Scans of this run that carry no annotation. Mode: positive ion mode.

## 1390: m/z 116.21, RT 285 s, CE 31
70.08 : 1000; 84.12 : 120

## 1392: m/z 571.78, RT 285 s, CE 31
339.74 : 409; 350.70 : 530; 354.53 : 474; 361.81 : 604; 368.50 : 480; 371.86 : 465; 372.55 : 947; 380.96 : 827; 386.49 : 542; 393.49 : 532; 394.55 : 485; 398.21 : 421; 398.86 : 689; 401.29 : 601; 407.81 : 741; 415.91 : 1000; 430.42 : 451; 437.16 : 486; 451.43 : 488; 459.92 : 776; 554.21 : 451; 558.64 : 406

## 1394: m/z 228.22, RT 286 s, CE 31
95.12 : 38; 97.22 : 39; 109.21 : 42; 119.19 : 22; 129.15 : 29; 133.07 : 35; 135.22 : 25; 147.22 : 27; 151.12 : 32; 175.15 : 586; 193.20 : 1000; 209.24 : 227; 210.29 : 469; 211.17 : 679; 212.20 : 24

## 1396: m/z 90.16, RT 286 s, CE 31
61.19 : 118; 62.05 : 453; 72.02 : 1000; 73.23 : 48; 90.24 : 44

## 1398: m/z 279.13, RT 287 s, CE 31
201.08 : 1000; 202.12 : 116; 219.03 : 39; 221.19 : 24; 279.12 : 84

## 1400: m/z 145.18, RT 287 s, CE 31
85.12 : 1000; 86.09 : 58; 99.08 : 41; 103.18 : 49; 127.04 : 507

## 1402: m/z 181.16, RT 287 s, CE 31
132.29 : 50; 133.18 : 631; 134.12 : 1000; 135.13 : 234; 148.97 : 184; 161.01 : 24; 162.06 : 43; 163.05 : 57

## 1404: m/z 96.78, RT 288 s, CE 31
55.00 : 1000; 68.17 : 61; 69.19 : 833; 78.98 : 331

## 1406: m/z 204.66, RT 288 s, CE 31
60.09 : 229; 126.05 : 40; 145.24 : 74; 154.17 : 39; 157.14 : 25; 158.06 : 62; 159.14 : 61; 160.04 : 71; 161.06 : 425; 162.10 : 31; 163.09 : 31; 168.12 : 48; 169.12 : 103; 170.12 : 86; 172.00 : 140; 173.03 : 130; 176.05 : 35; 177.13 : 86; 178.95 : 78; 186.06 : 1000; 187.08 : 711; 188.13 : 24

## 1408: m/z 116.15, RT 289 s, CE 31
70.10 : 1000; 84.09 : 98

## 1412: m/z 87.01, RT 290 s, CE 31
55.30 : 29; 69.07 : 1000

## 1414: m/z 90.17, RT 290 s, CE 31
59.85 : 23; 61.79 : 860; 72.13 : 1000; 73.04 : 63

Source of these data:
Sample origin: Rattus norvegicus
Mass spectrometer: Thermo Q Exactive Orbitrap
Run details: material: brain tissue; method: positive mode, reversed phase C18-PFP; chromatography: Reversed phase; ACE Excel 2 C18-PFP (100 x 2.1mm, 2um)
Project: Cocaine administration and withdrawal
Accession: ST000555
